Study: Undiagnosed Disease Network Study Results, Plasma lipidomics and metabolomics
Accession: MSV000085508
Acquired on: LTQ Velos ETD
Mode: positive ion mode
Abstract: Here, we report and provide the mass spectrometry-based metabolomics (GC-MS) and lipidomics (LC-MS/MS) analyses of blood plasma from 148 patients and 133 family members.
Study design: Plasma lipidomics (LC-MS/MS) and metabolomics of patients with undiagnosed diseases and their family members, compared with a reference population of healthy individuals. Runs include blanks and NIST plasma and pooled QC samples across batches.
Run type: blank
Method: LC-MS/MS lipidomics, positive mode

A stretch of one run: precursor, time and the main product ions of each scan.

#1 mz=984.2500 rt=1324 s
<peaks>
121.945 | 32
138.823 | 29
149.045 | 38
179.855 | 31
223.064 | 42
281.053 | 43
333.948 | 32
341.020 | 39
355.070 | 100
384.847 | 39
585.800 | 30
609.268 | 28
737.546 | 31
850.420 | 31
892.352 | 31
908.530 | 29
</peaks>

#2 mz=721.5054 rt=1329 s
<peaks>
95.085 | 83
123.117 | 49
170.803 | 40
171.101 | 80
283.266 | 100
284.267 | 61
439.126 | 38
477.221 | 40
483.361 | 79
605.058 | 45
</peaks>

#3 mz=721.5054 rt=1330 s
<peaks>
403.323 | 12
447.376 | 9
463.355 | 18
465.421 | 32
477.346 | 13
505.659 | 12
533.418 | 11
547.421 | 15
551.512 | 22
575.508 | 10
589.327 | 10
591.459 | 46
605.496 | 11
607.396 | 11
617.408 | 12
633.577 | 17
647.424 | 11
659.736 | 9
661.504 | 100
662.807 | 13
663.470 | 18
675.680 | 17
677.303 | 13
685.572 | 17
694.683 | 21
702.983 | 34
703.690 | 75
704.706 | 29
</peaks>

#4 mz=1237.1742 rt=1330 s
<peaks>
1027.223 | 7
1100.151 | 4
1101.126 | 38
1115.191 | 21
1189.109 | 100
1202.665 | 21
1203.304 | 66
1204.586 | 7
1205.284 | 20
1221.123 | 13
</peaks>

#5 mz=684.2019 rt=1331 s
<peaks>
147.066 | 5
149.045 | 37
167.055 | 7
207.032 | 7
221.084 | 45
223.064 | 7
225.043 | 34
239.095 | 21
266.999 | 7
281.051 | 18
285.009 | 27
299.061 | 16
324.986 | 4
341.018 | 85
355.070 | 62
359.028 | 100
400.984 | 16
418.995 | 6
429.088 | 25
475.002 | 7
</peaks>

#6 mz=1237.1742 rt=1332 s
<peaks>
1026.112 | 7
1099.246 | 6
1100.146 | 44
1113.571 | 8
1114.226 | 22
1188.134 | 100
1202.130 | 94
1203.038 | 5
1204.193 | 28
1220.026 | 17
</peaks>

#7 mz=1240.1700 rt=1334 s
<peaks>
1029.057 | 8
1101.980 | 5
1103.033 | 46
1116.192 | 4
1117.130 | 25
1190.191 | 9
1191.134 | 100
1204.507 | 17
1205.192 | 75
1206.070 | 6
1207.044 | 29
1222.351 | 5
1223.177 | 9
</peaks>

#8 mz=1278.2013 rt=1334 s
<peaks>
311.334 | 27
527.196 | 35
595.095 | 30
786.407 | 28
814.202 | 30
861.561 | 30
910.688 | 27
916.831 | 26
952.698 | 29
960.917 | 35
1010.233 | 55
1012.573 | 27
1091.130 | 28
1117.107 | 29
1131.057 | 27
1147.776 | 31
1161.445 | 34
1162.217 | 44
1174.852 | 26
1189.114 | 43
1210.950 | 46
1218.873 | 32
1219.777 | 30
1235.182 | 49
1236.038 | 34
1243.429 | 33
1251.140 | 42
1260.959 | 100
</peaks>

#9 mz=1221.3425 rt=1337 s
<peaks>
264.979 | 7
267.056 | 13
355.212 | 24
429.148 | 25
431.189 | 16
445.146 | 9
493.496 | 9
503.121 | 17
505.202 | 13
519.446 | 19
643.512 | 12
826.722 | 13
857.953 | 17
931.959 | 13
986.459 | 10
1053.982 | 16
1092.687 | 7
1100.969 | 17
1113.545 | 10
1115.029 | 23
1133.977 | 17
1162.212 | 15
1165.329 | 10
1185.226 | 20
1186.410 | 28
1187.299 | 100
1204.188 | 23
1205.093 | 25
</peaks>

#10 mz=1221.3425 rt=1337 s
<peaks>
325.914 | 10
341.110 | 36
429.353 | 33
430.197 | 9
445.200 | 11
473.465 | 8
483.170 | 6
503.192 | 26
504.130 | 10
537.059 | 9
708.691 | 8
793.433 | 6
809.720 | 10
861.772 | 21
867.434 | 9
1049.740 | 14
1100.313 | 6
1136.566 | 18
1147.045 | 7
1160.865 | 8
1169.311 | 9
1170.373 | 12
1177.598 | 19
1184.319 | 11
1185.036 | 17
1186.232 | 100
1203.141 | 20
1204.038 | 26
</peaks>

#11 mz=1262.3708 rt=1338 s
<peaks>
462.133 | 5
535.059 | 7
569.991 | 4
757.149 | 8
865.812 | 4
879.122 | 6
1012.930 | 13
1027.451 | 12
1086.771 | 8
1100.148 | 14
1101.207 | 43
1105.752 | 6
1143.026 | 6
1173.189 | 10
1174.196 | 12
1175.116 | 100
1183.335 | 4
1191.347 | 4
1202.904 | 7
1215.119 | 4
1216.890 | 8
1230.750 | 6
1244.971 | 11
1247.220 | 9
1258.141 | 8
</peaks>

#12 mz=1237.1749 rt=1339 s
<peaks>
1027.245 | 10
1100.347 | 10
1101.209 | 50
1114.326 | 6
1115.284 | 53
1129.347 | 6
1130.568 | 12
1131.272 | 52
1188.567 | 17
1189.337 | 100
1203.171 | 79
1204.603 | 5
1205.269 | 20
1221.267 | 46
</peaks>

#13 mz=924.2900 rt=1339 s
<peaks>
149.045 | 20
223.063 | 16
225.044 | 8
266.998 | 12
271.970 | 5
281.051 | 27
282.049 | 7
283.047 | 7
285.009 | 47
286.009 | 14
287.007 | 10
299.061 | 23
300.063 | 10
301.057 | 7
341.018 | 33
342.019 | 15
343.017 | 14
355.069 | 100
356.070 | 48
357.068 | 51
359.028 | 38
360.025 | 18
361.024 | 18
371.096 | 4
429.094 | 4
430.089 | 6
431.087 | 5
676.676 | 6
</peaks>

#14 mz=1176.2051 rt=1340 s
<peaks>
699.508 | 5
744.076 | 4
807.412 | 4
834.816 | 6
952.069 | 13
964.719 | 5
966.170 | 15
1014.937 | 10
1039.284 | 10
1040.255 | 46
1054.069 | 40
1070.247 | 12
1089.233 | 20
1091.841 | 5
1117.178 | 7
1128.162 | 100
1142.247 | 26
1144.183 | 40
1158.803 | 12
1159.627 | 14
1160.269 | 58
1161.089 | 8
</peaks>

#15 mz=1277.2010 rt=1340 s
<peaks>
786.682 | 8
814.191 | 6
838.993 | 7
845.671 | 7
873.858 | 8
982.293 | 8
1028.061 | 19
1061.660 | 6
1075.954 | 11
1093.280 | 7
1101.332 | 9
1102.302 | 22
1116.149 | 51
1127.122 | 7
1135.458 | 6
1147.279 | 7
1188.221 | 6
1189.313 | 54
1190.094 | 100
1190.983 | 8
1218.428 | 18
1220.441 | 7
1229.113 | 11
1234.196 | 17
1243.391 | 8
1260.216 | 41
1261.236 | 23
1262.205 | 15
</peaks>

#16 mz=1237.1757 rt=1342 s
<peaks>
1026.258 | 10
1099.250 | 6
1100.128 | 31
1113.395 | 7
1114.240 | 24
1129.983 | 67
1188.108 | 100
1201.460 | 11
1202.266 | 39
1203.614 | 4
1204.292 | 19
1218.946 | 4
1220.136 | 45
</peaks>

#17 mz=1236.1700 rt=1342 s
<peaks>
1011.143 | 6
1025.138 | 13
1099.174 | 37
1113.229 | 45
1129.058 | 57
1187.135 | 100
1201.044 | 49
1202.091 | 5
1203.131 | 19
1218.322 | 8
1219.257 | 27
</peaks>

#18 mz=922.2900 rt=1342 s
<peaks>
149.045 | 10
223.063 | 12
225.043 | 8
237.079 | 12
266.999 | 8
281.050 | 23
285.009 | 33
299.061 | 27
341.017 | 33
355.070 | 100
359.028 | 35
371.100 | 6
429.088 | 9
</peaks>

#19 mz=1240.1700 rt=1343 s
<peaks>
1029.116 | 7
1101.127 | 7
1102.256 | 13
1103.148 | 42
1115.304 | 7
1116.993 | 43
1132.091 | 16
1133.116 | 65
1190.640 | 24
1191.247 | 100
1204.497 | 14
1205.238 | 56
1207.031 | 28
1222.432 | 9
1223.297 | 35
</peaks>

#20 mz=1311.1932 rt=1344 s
<peaks>
685.735 | 12
745.525 | 22
873.655 | 8
970.133 | 7
1022.450 | 7
1023.607 | 25
1054.372 | 30
1064.758 | 8
1081.725 | 21
1141.823 | 10
1152.300 | 10
1153.175 | 9
1175.366 | 7
1189.348 | 100
1190.153 | 10
1205.063 | 91
1207.123 | 10
1210.254 | 15
1222.062 | 13
1224.817 | 12
1251.041 | 16
1252.036 | 20
1257.467 | 10
1263.284 | 9
1268.309 | 9
1276.135 | 21
1277.283 | 35
1295.244 | 32
</peaks>

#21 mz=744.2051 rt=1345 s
<peaks>
147.066 | 10
149.045 | 78
167.055 | 16
207.032 | 5
221.085 | 49
225.043 | 37
239.095 | 20
266.999 | 5
281.051 | 96
285.010 | 20
299.062 | 100
326.966 | 13
341.018 | 68
344.976 | 28
355.070 | 46
359.028 | 80
400.985 | 6
415.037 | 58
429.089 | 12
475.004 | 6
</peaks>

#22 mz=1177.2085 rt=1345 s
<peaks>
521.671 | 5
872.765 | 4
954.177 | 13
968.207 | 10
1041.341 | 14
1042.178 | 60
1047.608 | 5
1055.510 | 19
1056.329 | 23
1064.970 | 4
1072.131 | 11
1130.039 | 100
1130.672 | 5
1146.297 | 48
1161.545 | 20
1162.235 | 49
</peaks>

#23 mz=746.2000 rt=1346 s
<peaks>
149.045 | 99
150.044 | 13
167.055 | 17
221.084 | 55
222.085 | 14
225.043 | 37
239.095 | 22
281.051 | 90
282.051 | 36
283.048 | 38
285.010 | 17
299.061 | 100
300.062 | 40
301.059 | 48
341.017 | 50
342.018 | 24
343.016 | 36
344.976 | 19
355.069 | 38
356.070 | 19
357.067 | 33
359.028 | 62
360.028 | 31
361.026 | 49
415.036 | 39
416.036 | 25
417.035 | 54
431.085 | 17
</peaks>

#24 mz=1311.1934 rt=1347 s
<peaks>
509.006 | 16
568.823 | 13
670.148 | 17
730.115 | 7
743.777 | 9
773.918 | 9
861.301 | 8
916.779 | 12
959.978 | 9
967.166 | 9
985.880 | 10
988.375 | 8
995.556 | 8
1016.501 | 11
1067.153 | 13
1089.200 | 20
1099.790 | 16
1127.623 | 8
1188.159 | 49
1204.099 | 30
1210.724 | 11
1251.805 | 10
1254.000 | 10
1256.558 | 8
1262.436 | 15
1266.114 | 8
1276.240 | 100
1277.820 | 10
</peaks>

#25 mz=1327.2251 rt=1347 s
<peaks>
670.047 | 5
927.090 | 4
999.040 | 8
1100.539 | 22
1101.285 | 13
1114.376 | 7
1115.234 | 26
1131.192 | 10
1175.095 | 11
1189.113 | 100
1201.891 | 4
1203.288 | 43
1205.173 | 20
1208.197 | 4
1212.519 | 5
1220.140 | 7
1221.097 | 50
1240.101 | 7
1263.165 | 9
1268.011 | 5
1277.049 | 88
1278.067 | 5
1293.178 | 51
1309.859 | 4
1311.257 | 6
</peaks>

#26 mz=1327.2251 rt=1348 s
<peaks>
892.215 | 14
924.605 | 9
966.290 | 7
988.177 | 7
1023.683 | 7
1036.967 | 8
1060.783 | 10
1099.389 | 13
1100.275 | 51
1113.555 | 18
1114.250 | 45
1118.222 | 6
1130.361 | 6
1163.161 | 9
1174.334 | 6
1187.251 | 13
1188.339 | 100
1202.229 | 38
1204.292 | 20
1220.161 | 26
1226.391 | 6
1239.357 | 17
1267.292 | 6
1267.982 | 7
1275.810 | 28
1276.472 | 57
1292.303 | 87
1310.195 | 8
</peaks>

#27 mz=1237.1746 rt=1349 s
<peaks>
1014.058 | 5
1028.176 | 17
1101.161 | 10
1102.125 | 58
1115.356 | 8
1116.194 | 32
1131.957 | 15
1189.110 | 12
1190.160 | 100
1191.046 | 6
1203.620 | 14
1204.390 | 32
1206.078 | 23
1221.440 | 6
1222.216 | 54
</peaks>

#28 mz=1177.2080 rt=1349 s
<peaks>
967.091 | 7
1041.230 | 25
1055.236 | 23
1129.210 | 41
1143.236 | 100
1144.103 | 6
1145.298 | 14
1161.208 | 24
</peaks>

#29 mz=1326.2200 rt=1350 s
<peaks>
571.359 | 7
757.420 | 11
805.383 | 8
867.661 | 14
910.625 | 8
942.150 | 9
979.581 | 13
997.881 | 7
1025.242 | 10
1080.061 | 11
1099.352 | 41
1113.168 | 33
1173.348 | 13
1182.679 | 9
1187.369 | 98
1200.451 | 13
1201.448 | 29
1203.300 | 26
1219.276 | 35
1238.169 | 29
1241.587 | 9
1261.167 | 12
1275.300 | 100
1290.080 | 7
1291.218 | 61
1293.027 | 12
1305.039 | 10
1308.176 | 13
</peaks>

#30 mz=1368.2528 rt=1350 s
<peaks>
725.585 | 25
793.932 | 21
874.655 | 19
883.726 | 31
921.832 | 33
969.548 | 31
1001.309 | 39
1005.004 | 26
1097.969 | 21
1101.950 | 22
1115.183 | 50
1121.057 | 25
1210.117 | 20
1237.000 | 28
1239.897 | 26
1254.483 | 22
1274.477 | 25
1280.851 | 33
1308.829 | 77
1323.123 | 23
1327.969 | 29
1331.559 | 22
1333.171 | 35
1336.544 | 65
1337.400 | 19
1351.112 | 44
1351.960 | 42
1353.152 | 100
</peaks>

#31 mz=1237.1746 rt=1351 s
<peaks>
1027.204 | 7
1101.189 | 74
1115.185 | 45
1130.988 | 9
1188.285 | 12
1189.230 | 100
1201.705 | 5
1203.108 | 54
1205.065 | 44
1220.141 | 13
1221.171 | 70
</peaks>

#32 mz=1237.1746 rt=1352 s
<peaks>
924.031 | 4
1012.203 | 7
1026.098 | 18
1099.072 | 6
1100.259 | 54
1113.371 | 11
1114.271 | 41
1116.278 | 4
1130.257 | 10
1187.539 | 16
1188.227 | 100
1201.369 | 5
1202.314 | 39
1204.088 | 31
1208.912 | 4
1219.620 | 21
1220.239 | 58
</peaks>

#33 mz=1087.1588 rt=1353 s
<peaks>
967.142 | 16
1055.126 | 100
1071.128 | 88
</peaks>

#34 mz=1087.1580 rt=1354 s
<peaks>
966.145 | 17
1053.549 | 19
1054.157 | 100
1070.046 | 87
</peaks>

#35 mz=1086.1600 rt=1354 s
<peaks>
965.110 | 26
1052.555 | 17
1053.207 | 100
1069.098 | 96
</peaks>

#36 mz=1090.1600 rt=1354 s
<peaks>
969.296 | 13
1057.213 | 100
1072.553 | 16
1073.287 | 66
</peaks>

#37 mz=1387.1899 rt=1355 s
<peaks>
998.059 | 5
1040.185 | 5
1160.237 | 17
1172.997 | 4
1174.108 | 18
1190.177 | 27
1234.119 | 7
1247.339 | 23
1248.090 | 94
1261.558 | 9
1262.277 | 22
1263.245 | 8
1264.161 | 42
1279.108 | 6
1280.105 | 19
1299.047 | 5
1322.224 | 4
1335.588 | 34
1336.266 | 100
1342.500 | 4
1351.504 | 20
1352.183 | 39
1353.382 | 4
1356.054 | 5
1368.891 | 4
1369.741 | 6
</peaks>

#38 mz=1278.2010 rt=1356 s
<peaks>
424.244 | 13
489.265 | 23
557.117 | 34
559.502 | 15
597.753 | 27
744.546 | 23
792.738 | 18
874.771 | 18
884.782 | 17
925.526 | 18
967.252 | 17
1012.660 | 16
1016.079 | 18
1114.990 | 18
1126.308 | 25
1151.092 | 16
1152.214 | 13
1175.209 | 16
1191.147 | 100
1193.659 | 23
1201.631 | 31
1216.730 | 19
1219.213 | 24
1220.208 | 18
1243.085 | 29
1244.196 | 31
1261.275 | 18
1278.191 | 36
</peaks>

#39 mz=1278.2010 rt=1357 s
<peaks>
283.098 | 15
434.183 | 17
469.347 | 18
560.648 | 16
642.408 | 14
690.389 | 18
806.223 | 15
961.547 | 20
965.966 | 15
1033.841 | 40
1056.421 | 31
1068.199 | 16
1078.580 | 19
1102.270 | 64
1114.426 | 15
1135.550 | 14
1148.102 | 25
1173.377 | 19
1188.219 | 22
1189.318 | 38
1190.243 | 100
1201.879 | 15
1218.884 | 16
1220.794 | 31
1231.050 | 32
1248.744 | 14
1259.716 | 15
1260.769 | 69
</peaks>

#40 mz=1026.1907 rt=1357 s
<peaks>
147.066 | 11
149.045 | 80
167.055 | 15
221.084 | 50
225.043 | 20
239.094 | 21
281.051 | 16
285.009 | 9
299.061 | 16
341.017 | 10
344.976 | 11
355.069 | 6
359.028 | 12
400.984 | 23
415.037 | 5
418.995 | 9
460.951 | 36
475.002 | 9
534.970 | 36
594.937 | 49
608.987 | 14
654.903 | 30
668.955 | 18
728.922 | 100
742.974 | 26
816.990 | 6
848.854 | 4
849.856 | 16
</peaks>

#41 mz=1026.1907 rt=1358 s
<peaks>
905.122 | 27
993.123 | 100
1009.246 | 10
</peaks>

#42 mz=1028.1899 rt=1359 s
<peaks>
147.065 | 12
149.045 | 100
167.055 | 19
221.084 | 50
225.043 | 16
239.095 | 21
281.051 | 15
285.008 | 10
299.062 | 16
344.974 | 12
400.985 | 17
460.950 | 17
462.949 | 10
475.000 | 8
534.970 | 13
535.968 | 13
536.966 | 19
594.931 | 18
595.937 | 21
596.936 | 35
610.987 | 8
655.902 | 11
656.904 | 19
670.951 | 12
728.923 | 21
729.923 | 30
730.921 | 83
744.965 | 15
</peaks>

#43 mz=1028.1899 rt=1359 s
<peaks>
907.166 | 23
995.157 | 100
1011.149 | 17
</peaks>

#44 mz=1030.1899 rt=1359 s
<peaks>
908.334 | 7
909.168 | 19
997.107 | 100
1013.180 | 18
</peaks>

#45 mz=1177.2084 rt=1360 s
<peaks>
953.187 | 6
967.158 | 12
1040.296 | 4
1041.219 | 35
1054.684 | 9
1055.314 | 13
1128.174 | 6
1129.195 | 51
1142.646 | 31
1143.400 | 100
1145.284 | 12
1160.024 | 4
1161.145 | 29
</peaks>

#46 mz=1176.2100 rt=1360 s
<peaks>
951.195 | 7
965.102 | 11
1039.171 | 45
1053.184 | 20
1127.206 | 52
1139.915 | 5
1141.227 | 100
1143.221 | 12
1158.640 | 11
1159.327 | 29
</peaks>

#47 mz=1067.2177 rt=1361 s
<peaks>
337.365 | 21
443.371 | 28
651.444 | 26
685.777 | 24
734.044 | 33
749.761 | 33
767.463 | 17
776.629 | 18
784.137 | 36
802.776 | 18
880.388 | 53
889.958 | 35
891.992 | 24
906.359 | 25
921.535 | 18
974.524 | 28
980.178 | 100
1007.982 | 45
1009.027 | 37
1010.450 | 24
1022.241 | 38
1024.366 | 17
1025.286 | 23
1032.472 | 29
1034.153 | 19
1050.029 | 67
1050.903 | 72
1051.839 | 22
</peaks>

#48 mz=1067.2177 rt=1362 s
<peaks>
397.447 | 21
407.274 | 29
539.020 | 21
565.403 | 33
571.352 | 27
583.344 | 21
643.438 | 22
653.627 | 21
683.350 | 38
767.575 | 43
815.415 | 25
818.738 | 25
821.644 | 22
823.833 | 41
860.800 | 24
891.264 | 59
919.598 | 21
978.609 | 29
979.285 | 79
993.055 | 49
1005.237 | 60
1006.966 | 52
1007.848 | 35
1009.867 | 31
1031.850 | 46
1038.839 | 30
1049.047 | 68
1049.961 | 100
</peaks>

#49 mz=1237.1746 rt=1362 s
<peaks>
386.289 | 11
552.368 | 21
692.606 | 23
744.408 | 11
778.706 | 13
907.071 | 21
991.965 | 23
1027.142 | 26
1033.808 | 11
1039.661 | 18
1060.483 | 19
1076.402 | 12
1101.379 | 18
1106.200 | 11
1108.388 | 16
1115.441 | 28
1118.254 | 20
1134.212 | 14
1136.312 | 29
1153.711 | 15
1178.307 | 11
1179.049 | 29
1180.532 | 17
1189.375 | 100
1201.367 | 23
1203.288 | 39
1205.566 | 16
1221.270 | 64
</peaks>

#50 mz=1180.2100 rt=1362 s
<peaks>
1042.312 | 10
1043.198 | 32
1057.309 | 15
1131.245 | 56
1145.165 | 100
1145.926 | 6
1147.365 | 16
1162.023 | 4
1163.221 | 28
</peaks>

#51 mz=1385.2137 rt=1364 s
<peaks>
783.687 | 6
821.979 | 5
976.008 | 4
1046.912 | 7
1049.984 | 13
1080.374 | 6
1120.393 | 7
1163.020 | 7
1173.210 | 19
1189.007 | 6
1195.014 | 8
1208.361 | 5
1247.034 | 44
1255.939 | 6
1261.146 | 32
1262.532 | 48
1263.234 | 100
1278.507 | 24
1279.297 | 59
1297.987 | 4
1321.083 | 13
1335.111 | 28
1351.213 | 32
</peaks>
